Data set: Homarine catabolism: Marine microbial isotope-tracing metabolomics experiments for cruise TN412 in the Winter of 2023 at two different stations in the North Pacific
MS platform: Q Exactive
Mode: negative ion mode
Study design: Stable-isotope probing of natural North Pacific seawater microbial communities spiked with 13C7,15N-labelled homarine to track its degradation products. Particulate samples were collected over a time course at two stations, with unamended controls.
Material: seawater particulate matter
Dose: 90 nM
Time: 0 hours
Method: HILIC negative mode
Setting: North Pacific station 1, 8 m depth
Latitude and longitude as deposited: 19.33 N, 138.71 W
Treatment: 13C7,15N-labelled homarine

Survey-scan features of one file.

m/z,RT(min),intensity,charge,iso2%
61.027,0.96,7.0e4,-,-
227.008,0.98,3.3e4,-,-
114.935,1.00,8.1e4,-,-
238.128,1.00,5.3e4,-,-
115.003,1.00,4.8e4,-,-
82.960,1.01,3.7e4,-,-
99.044,1.01,3.4e4,-,-
123.055,1.01,2.7e4,-,-
61.027,1.03,7.1e4,-,-
117.018,1.03,4.6e4,-,-
80.916,1.03,3.5e4,-,-
210.059,1.04,1.2e5,-,-
61.004,1.04,7.8e4,-,-
72.969,1.07,4.0e4,-,-
129.055,1.07,3.5e4,-,-
103.998,1.07,3.4e4,-,-
283.630,1.09,4.3e4,-,-
116.933,1.11,4.4e4,-,-
170.028,1.11,3.2e4,-,-
82.040,1.12,6.4e4,-,-
91.029,1.12,6.3e4,-,-
92.024,1.12,5.7e4,-,-
215.010,1.12,3.6e4,-,-
100.039,1.12,2.8e4,-,-
325.185,1.14,3.7e4,-,-
312.012,1.17,5.3e4,-,-
123.946,1.17,2.7e4,-,-
123.901,1.19,4.6e4,-,-
165.040,1.22,6.8e4,-,-
83.024,1.25,2.0e5,-,-
109.040,1.25,1.0e5,-,-
146.024,1.25,4.5e4,-,-
78.918,1.25,4.4e4,-,-
272.019,1.25,3.4e4,-,-
61.027,1.26,8.6e4,-,-
114.935,1.26,7.5e4,-,-
429.074,1.28,4.9e4,-,-
178.933,1.28,3.3e4,-,-
61.115,1.29,1.6e5,-,-
95.975,1.29,2.7e4,-,-
